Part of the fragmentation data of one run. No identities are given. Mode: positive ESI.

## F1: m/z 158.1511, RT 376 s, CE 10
158.1508	100
102.0891	28
132.0774	2
103.0921	2
116.1051	2
102.0095	1
131.0940	1
118.9905	1
114.9827	1
130.0757	1

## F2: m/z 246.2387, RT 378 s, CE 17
246.2385	100
106.0842	28
188.0675	12
228.2275	8
102.0898	6
202.2176	3
129.9921	3
229.2312	3
146.0577	3
127.0516	3

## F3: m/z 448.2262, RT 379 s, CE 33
119.0473	100
271.0558	13
120.0502	12
133.0838	7
119.0822	5
123.0792	5
136.0820	5
129.0504	4
133.0607	3
102.0882	3

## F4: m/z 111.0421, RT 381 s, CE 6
111.0419	100
111.0788	7

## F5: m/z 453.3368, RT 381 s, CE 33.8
209.1605	100
114.0890	95
322.2427	53
210.1632	30
226.1882	29
113.1045	20
453.3354	19
340.2541	17
435.3246	17
227.1720	17

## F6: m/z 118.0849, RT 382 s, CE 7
118.0846	100
118.0624	6
117.0677	2

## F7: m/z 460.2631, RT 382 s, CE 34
119.0831	100
135.0782	40
107.0839	30
111.0409	10
129.0533	8
120.0872	7
105.0674	7
102.0901	7
117.0501	5
136.0816	4

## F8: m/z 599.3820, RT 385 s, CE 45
102.0896	100
123.1150	30
184.1662	26
216.1175	16
202.1030	14
285.1756	9
198.1456	6
114.0884	5
169.0940	4
128.1051	4

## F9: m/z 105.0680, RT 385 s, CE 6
105.0677	100
103.0522	3

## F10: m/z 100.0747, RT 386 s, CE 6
100.0746	100
100.4708	3
100.1255	1

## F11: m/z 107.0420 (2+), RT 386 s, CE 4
109.0988	100
109.0600	87
109.0803	40
105.0676	23

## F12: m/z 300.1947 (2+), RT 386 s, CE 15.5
102.0898	100
193.1360	65
123.1141	57
202.1031	33
216.1193	29
300.1946	21
302.1919	14
115.0360	11
282.0953	10
159.0626	9

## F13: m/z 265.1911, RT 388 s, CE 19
102.0897	100
123.1144	62
146.1150	46
119.0478	36
119.0824	20
232.0724	19
145.0492	16
123.0773	14
134.1036	14
185.9657	14

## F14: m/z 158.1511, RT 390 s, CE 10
158.1510	100
102.0904	40
103.0917	7
114.0512	2
116.1022	2
112.9639	2
126.0248	1

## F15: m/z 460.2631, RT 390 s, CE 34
119.0830	100
135.0786	16
107.0835	15
136.0820	8
120.0851	7
133.0645	4
101.0575	4
147.0660	3
104.0603	2
339.0780	2

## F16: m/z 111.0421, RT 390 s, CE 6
111.0421	100
111.0782	4

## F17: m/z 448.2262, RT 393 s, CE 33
119.0836	100
119.0468	66
107.0836	15
135.0762	14
120.0498	13
133.0620	13
120.0870	10
108.0872	8
271.0543	7
102.0889	6

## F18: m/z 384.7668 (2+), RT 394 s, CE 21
102.0898	100
123.1144	16
202.1033	14
119.0464	10
585.3676	9
284.1793	6
386.2868	5
128.1053	5
193.1336	5
103.0923	4

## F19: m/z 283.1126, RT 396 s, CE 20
119.0475	100
111.1136	4
109.0983	4
129.0533	4
133.1020	3
225.0700	3
165.1186	3
232.0785	3
157.0983	3
105.0675	3

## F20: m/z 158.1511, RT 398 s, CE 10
158.1509	100
102.0897	25
103.0936	5
131.0825	2
100.0769	2
145.0654	1
139.1086	1
116.1058	1

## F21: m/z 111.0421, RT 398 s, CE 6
111.0419	100
111.0781	12

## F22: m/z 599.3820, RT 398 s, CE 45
102.0896	100
216.1195	41
123.1142	27
184.1665	16
202.1026	15
159.0644	12
128.1035	11
311.1906	9
115.0354	8
385.2631	6

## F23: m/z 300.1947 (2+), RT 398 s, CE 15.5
102.0899	100
216.1187	70
123.1150	56
193.1346	34
202.1061	22
416.2215	20
302.1921	19
300.1935	18
159.0626	16
250.1514	10

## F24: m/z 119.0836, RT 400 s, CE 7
119.0832	100
117.0697	5
103.0515	3
115.0537	1

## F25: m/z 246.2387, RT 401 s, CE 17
246.2386	100
106.0843	8
129.9911	8
102.0899	7
188.0686	5
228.2266	4
144.0782	4
146.0607	3
149.0573	2
130.9769	2

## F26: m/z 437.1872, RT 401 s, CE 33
437.1864	100
102.0891	33
171.1109	16
202.1029	15
103.0927	14
184.1650	14
145.0449	13
279.2060	11
131.0567	11
137.0922	11

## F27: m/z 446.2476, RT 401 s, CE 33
119.0831	100
135.0778	29
107.0834	27
120.0868	6
175.0167	5
111.0408	5
133.0605	5
105.0674	4
195.1342	4
271.0550	4

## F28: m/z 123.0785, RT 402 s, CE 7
123.0783	100
120.0795	1
108.0507	1

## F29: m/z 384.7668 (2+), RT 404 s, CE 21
102.0897	100
123.1142	26
119.0476	20
585.3646	19
202.1035	18
384.7649	13
284.6810	8
284.1816	7
103.0929	6
145.0461	5

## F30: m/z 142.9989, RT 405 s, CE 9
128.0595	100
129.0686	97
105.0675	69
101.9611	67
111.0388	48
115.0500	34
125.0685	30
103.0510	20
130.0757	14

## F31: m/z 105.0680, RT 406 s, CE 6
105.0682	100
103.0517	5

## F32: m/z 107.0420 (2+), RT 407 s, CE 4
109.0738	100
105.0676	100
109.0994	89
109.0627	55
110.0552	39
108.5966	6

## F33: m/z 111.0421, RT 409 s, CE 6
111.0416	100
111.0787	8
110.0572	1

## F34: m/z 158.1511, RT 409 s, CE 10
158.1511	100
102.0895	32
100.9543	5
101.0582	3
131.0825	3
114.9641	2
128.0617	2
144.0860	2
115.0465	2
130.0634	2

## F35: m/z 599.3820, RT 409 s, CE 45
102.0892	100
216.1206	54
159.0623	28
123.1143	27
202.1029	15
242.1365	10
285.1769	10
169.0940	10
174.0714	8
115.0367	7

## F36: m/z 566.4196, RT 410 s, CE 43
114.0890	100
119.0834	67
209.1604	53
322.2430	27
228.1552	23
226.1887	18
435.3253	14
339.2704	13
566.4165	11
113.1041	11

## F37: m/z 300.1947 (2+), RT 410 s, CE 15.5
216.1204	100
102.0893	94
123.1140	65
193.1353	34
159.0624	27
300.1916	25
302.1919	18
416.2216	18
194.1366	15
202.1053	12

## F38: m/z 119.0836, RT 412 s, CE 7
119.0837	100
117.0672	3
104.0595	3
103.0527	3
115.0512	2

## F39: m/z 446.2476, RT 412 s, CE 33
119.0832	100
135.0779	43
107.0835	34
120.0868	11
175.0130	9
129.0519	9
136.0822	8
331.1252	6
133.0607	5
285.1553	5

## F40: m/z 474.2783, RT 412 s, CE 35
119.0826	100
135.0778	33
102.0895	23
105.0672	22
123.1139	19
142.9345	18
164.9163	15
109.0968	14
202.1228	14
193.0802	12

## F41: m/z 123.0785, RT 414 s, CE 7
123.0783	100
102.0452	4
108.0583	2

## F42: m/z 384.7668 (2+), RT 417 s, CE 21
102.0893	100
123.1151	25
202.1033	19
119.0465	12
585.3661	12
128.1048	8
109.0991	7
586.3654	7
302.1920	6
105.0675	6

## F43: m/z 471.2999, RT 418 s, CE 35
102.0896	100
123.1146	53
119.0826	29
142.9353	21
103.0914	19
202.1054	18
164.9167	17
324.2156	17
371.2155	14
112.0862	14

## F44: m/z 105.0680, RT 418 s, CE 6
105.0681	100
103.0530	4

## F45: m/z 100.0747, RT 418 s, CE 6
100.0755	100
100.0384	13
100.0176	6
100.1489	3
100.5407	2

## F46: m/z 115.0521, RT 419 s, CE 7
115.0517	100
102.0514	1

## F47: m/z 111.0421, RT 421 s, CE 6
111.0423	100
111.0780	7
111.1508	1

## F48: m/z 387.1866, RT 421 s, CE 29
105.0680	100
175.0123	100
102.0898	34
331.1241	29
231.0746	24
101.0571	22
227.0435	13
275.0644	12
147.1146	11
119.0461	10

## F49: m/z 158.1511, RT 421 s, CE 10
158.1514	100
102.0898	26
120.0871	4
100.0802	3
100.0281	3
114.9794	3
141.0664	2
119.0816	2
112.9860	1
142.0698	1

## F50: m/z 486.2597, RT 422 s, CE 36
119.0833	100
102.0893	25
209.1138	20
123.1149	15
120.0861	14
135.0786	7
105.0679	7
107.0832	6
153.0534	5
135.0404	5

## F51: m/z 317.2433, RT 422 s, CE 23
109.0628	100
123.0790	11
110.0665	10
109.0991	9
317.2419	9
102.0893	8
281.2228	6
133.0973	6
159.1129	6
203.1758	5

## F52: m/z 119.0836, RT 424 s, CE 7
119.0837	100
117.0694	4
103.0515	2
101.0140	2
102.0443	1
104.0544	1

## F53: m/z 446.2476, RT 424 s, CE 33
119.0828	100
135.0773	42
107.0837	29
120.0865	8
129.0527	6
133.0610	6
444.3007	5
195.1382	4
103.0356	4
129.0637	3

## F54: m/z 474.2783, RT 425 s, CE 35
119.0825	100
135.0776	52
102.0881	52
164.9171	43
123.1141	32
123.0722	25
258.1634	20
142.9340	16
120.0861	16
162.0716	15

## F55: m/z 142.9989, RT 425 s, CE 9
103.0522	100
130.0763	56
128.0582	53
111.0415	51
141.1327	29
103.0353	24
115.0500	23
125.0924	22
105.0637	20
113.9618	10

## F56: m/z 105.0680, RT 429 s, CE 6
105.0681	100
103.0528	19

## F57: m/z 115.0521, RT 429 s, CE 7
115.0523	100
113.9624	3
114.0701	1

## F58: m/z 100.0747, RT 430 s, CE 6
100.0756	100
100.5581	5

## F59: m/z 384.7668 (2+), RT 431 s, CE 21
102.0896	100
123.1148	55
119.0475	46
585.3653	14
386.2781	13
105.0682	13
103.0918	12
202.1055	12
284.1834	11
121.0625	11

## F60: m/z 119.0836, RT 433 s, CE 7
119.0834	100
103.0522	5
104.0596	5
115.0509	4

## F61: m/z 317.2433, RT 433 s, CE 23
109.0628	100
110.0665	20
317.2423	12
123.0786	7
149.0919	7
281.2224	6
107.0832	4
256.2592	4
133.0971	4
121.0969	4

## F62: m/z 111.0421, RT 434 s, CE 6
111.0417	100
111.0789	2
111.0950	1
110.0659	1

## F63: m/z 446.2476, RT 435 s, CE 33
119.0829	100
135.0775	29
107.0839	25
120.0870	13
136.0815	10
111.0412	4
271.0520	4
444.3014	3
173.1317	3
240.0975	2

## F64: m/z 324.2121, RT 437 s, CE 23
149.0196	100
123.1136	18
102.0898	15
246.1301	11
119.0473	11
179.0832	10
107.0474	9
209.1191	8
173.1252	7
127.0037	6

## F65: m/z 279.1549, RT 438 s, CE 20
149.0206	100
150.0248	3
201.0426	3
121.0271	2
135.0777	2

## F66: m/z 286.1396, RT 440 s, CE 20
201.0512	100
135.0409	35
286.1395	23
143.0459	20
171.0405	11
115.0521	10
112.0742	9
173.0563	5
159.0411	4
202.0542	4

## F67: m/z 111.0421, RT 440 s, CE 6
111.0419	100
111.0776	8

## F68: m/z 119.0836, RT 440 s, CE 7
119.0836	100
117.0667	9
103.0495	4
104.0595	2
102.0514	1

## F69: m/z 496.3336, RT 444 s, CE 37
184.0699	100
104.1048	52
124.9966	10
119.0829	5
437.1853	4
142.9346	4
148.0720	4
105.1076	4
107.0825	4
324.9290	3

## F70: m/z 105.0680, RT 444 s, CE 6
105.0679	100
103.0521	7

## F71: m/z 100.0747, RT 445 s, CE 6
100.0745	100
100.0384	4
100.1113	4
100.3312	2

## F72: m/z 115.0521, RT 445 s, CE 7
115.0520	100
114.0696	9
114.0881	6
114.1275	2
113.9618	2
115.0047	1

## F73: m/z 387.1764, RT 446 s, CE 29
105.0678	100
119.0467	22
175.0115	21
109.0988	12
102.0904	7
331.1255	5
106.0716	5
313.1147	4
121.0624	4
137.0921	3

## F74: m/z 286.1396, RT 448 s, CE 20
201.0512	100
135.0418	43
286.1385	32
143.0462	14
202.0535	10
171.0404	9
115.0517	7
173.0563	6
112.0726	4
172.0449	3

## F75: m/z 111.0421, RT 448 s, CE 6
111.0416	100
110.0585	6
111.0784	3

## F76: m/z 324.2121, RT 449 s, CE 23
149.0208	100
121.0627	8
125.0923	7
133.0516	6
179.0822	6
253.0905	6
241.1888	4
149.1967	4
223.0720	4
150.9116	4

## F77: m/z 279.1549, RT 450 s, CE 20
149.0205	100
150.0239	5
121.0267	2

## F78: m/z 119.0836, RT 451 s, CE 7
119.0829	100
117.0676	6
104.0591	2
103.0530	1
115.0544	1

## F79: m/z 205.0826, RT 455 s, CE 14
149.0202	100
149.1294	7
162.0632	6
127.0453	6
145.0618	5
149.0659	5
128.0145	4
191.1397	4
142.0737	4
123.0785	3

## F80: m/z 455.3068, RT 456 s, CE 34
455.3087	100
100.0749	75
142.1212	69
195.1326	55
102.0900	44
228.1528	43
141.0842	37
166.0910	35
142.9358	34
143.1214	33

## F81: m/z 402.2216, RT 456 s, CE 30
119.0463	100
163.1068	5
121.0969	5
124.1086	4
214.1662	4
133.0999	4
370.2704	4
111.1167	4
400.2809	4
171.1074	4

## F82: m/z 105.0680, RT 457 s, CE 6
105.0676	100
103.0522	13
102.0443	2

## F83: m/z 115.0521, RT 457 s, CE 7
115.0517	100
104.0602	1

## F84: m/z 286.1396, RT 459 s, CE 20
201.0511	100
135.0414	23
286.1381	14
115.0517	12
143.0467	11
171.0417	10
112.0738	9
173.0567	7
151.0959	5
202.0531	5

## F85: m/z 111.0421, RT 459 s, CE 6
111.0418	100
111.0779	6
110.0659	2
111.0955	1

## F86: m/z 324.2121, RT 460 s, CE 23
149.0201	100
105.0689	8
267.1312	7
195.0607	5
216.1409	5
224.0770	5
172.1143	5
280.2435	5
241.1188	5
205.0535	4

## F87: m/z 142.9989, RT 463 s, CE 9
128.0592	100
103.9527	58
101.0827	54
116.0606	39
141.0694	36
141.0418	34
127.0470	30
117.0719	28
115.0500	22
112.0736	19

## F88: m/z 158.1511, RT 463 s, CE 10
158.1507	100
102.0903	32
103.0502	9
131.0832	8
105.0671	8
102.9941	7
117.0687	7
100.0739	6
142.0731	6
132.0774	5

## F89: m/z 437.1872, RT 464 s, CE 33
119.0823	100
437.1909	63
120.0872	42
188.1422	38
147.1137	29
175.1430	28
137.0583	27
302.1756	22
286.1805	22
247.0929	22

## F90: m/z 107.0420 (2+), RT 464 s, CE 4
109.0621	100
111.0407	28
109.0979	23
110.0550	15

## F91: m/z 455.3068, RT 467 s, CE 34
455.3049	100
142.1206	73
281.1665	59
156.1354	34
138.1225	33
354.2187	29
314.1888	28
285.1801	27
155.0678	27
168.0671	27

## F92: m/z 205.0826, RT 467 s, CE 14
149.0217	100
104.9923	21
121.0266	16
191.1398	15
163.1068	14
150.0231	11
119.0473	11
118.0617	11
135.1113	10
205.0849	10

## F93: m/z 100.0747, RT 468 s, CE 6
100.0788	100
100.0176	30
100.0384	14

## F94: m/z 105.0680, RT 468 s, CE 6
105.0679	100
103.0519	19

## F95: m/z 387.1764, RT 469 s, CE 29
105.0680	100
175.0128	23
119.0473	18
102.0896	8
120.0505	6
106.0714	5
331.1242	5
231.0754	5
123.1132	4
173.1315	4

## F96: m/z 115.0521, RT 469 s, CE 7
115.0521	100
113.9620	3
115.0836	3
114.0510	3
114.0917	3
115.0014	1
114.9342	1

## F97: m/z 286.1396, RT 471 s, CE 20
201.0514	100
135.0412	32
286.1391	20
171.0414	16
143.0472	15
115.0518	9
112.0734	9
202.0556	4
103.0538	3
173.0582	3

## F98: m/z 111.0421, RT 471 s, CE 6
111.0419	100
111.0781	11
110.0584	3

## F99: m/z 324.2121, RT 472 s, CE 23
149.0206	100
253.1323	26
248.0201	11
146.1138	9
297.1446	8
155.0770	7
250.9110	7
135.0435	7
235.1203	7
210.1566	7

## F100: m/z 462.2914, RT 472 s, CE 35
119.0833	100
135.0779	35
107.0835	19
120.0869	11
462.2921	10
133.0620	5
111.0422	3
136.0804	3
244.1286	3
256.1280	2

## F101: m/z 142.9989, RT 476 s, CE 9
128.0591	100
103.0523	48
141.0667	34
129.0611	30
111.0400	28
142.9977	26
105.0678	21
115.0537	16
116.0233	14

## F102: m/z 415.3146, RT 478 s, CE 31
119.0834	100
120.0869	10
133.0997	5
159.1141	4
149.1302	3
211.1466	3
147.1130	3
121.0979	3
109.0987	2
151.1083	2

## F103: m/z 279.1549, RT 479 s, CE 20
149.0204	100
201.0428	7
150.0231	3
157.0974	3
149.1293	3
135.1133	3
121.0250	2
109.0998	2

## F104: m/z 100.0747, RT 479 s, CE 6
100.0742	100
100.0409	20
100.0214	17
100.2510	5
100.2338	1

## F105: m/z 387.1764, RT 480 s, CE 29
105.0680	100
175.0131	20
119.0466	19
331.1252	8
106.0706	5
102.0875	5
101.0573	4
107.0832	4
227.0430	4
109.0999	3

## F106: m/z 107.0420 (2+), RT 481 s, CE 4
109.0617	100
109.0816	16
109.1035	8

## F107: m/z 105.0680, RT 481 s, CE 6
105.0685	100
103.0495	6

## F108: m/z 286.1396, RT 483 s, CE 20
201.0509	100
135.0413	34
143.0465	21
286.1385	20
115.0515	9
171.0401	7
173.0569	6
159.0405	5
112.0740	5
202.0540	5

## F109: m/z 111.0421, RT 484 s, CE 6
111.0421	100
111.0779	13
110.0565	2

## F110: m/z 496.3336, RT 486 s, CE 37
184.0701	100
104.1053	57
124.9977	35
166.0591	6
163.0097	5
185.0736	5
105.1069	4
455.3057	4
119.0821	4
135.0762	3

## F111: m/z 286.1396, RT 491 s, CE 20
201.0509	100
135.0406	30
286.1395	26
115.0512	13
143.0469	12
112.0741	9
171.0387	7
202.0540	5
173.0572	5
159.0404	3

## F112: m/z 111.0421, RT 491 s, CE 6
111.0422	100
111.0783	7

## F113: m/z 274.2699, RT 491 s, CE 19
274.2698	100
106.0843	11
256.2596	10
107.0834	3
174.1304	3
256.2027	2
151.0728	2
178.1981	2
143.0806	2
157.0964	1

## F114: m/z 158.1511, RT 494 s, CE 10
158.1506	100
102.0897	31
131.0829	7
141.0663	6
129.0667	3
105.0678	3
132.0776	3
142.0745	2
131.0466	2
117.0660	2

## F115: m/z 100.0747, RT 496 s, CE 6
100.0782	100
100.0175	16
100.1073	2
100.2127	2

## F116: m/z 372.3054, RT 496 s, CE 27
109.0630	100
315.2276	30
268.2595	15
123.0788	8
297.2169	8
121.0980	6
163.1091	6
109.0987	5
201.1583	5
255.2077	5

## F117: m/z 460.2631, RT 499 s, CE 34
119.0834	100
135.0775	22
107.0833	18
120.0858	6
159.1105	5
133.0614	5
147.0570	4
109.0654	4
111.0433	4
165.0289	3

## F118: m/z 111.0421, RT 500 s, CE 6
111.0422	100
110.0587	2
111.0884	2

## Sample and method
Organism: Homo sapiens
Acquired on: Agilent 6550 QTOF
Clinical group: unexplained infertility
Method: RPLC positive mode
Material: follicular fluid
Sample: fertility status: UI; sample source: Follicular fluid
Data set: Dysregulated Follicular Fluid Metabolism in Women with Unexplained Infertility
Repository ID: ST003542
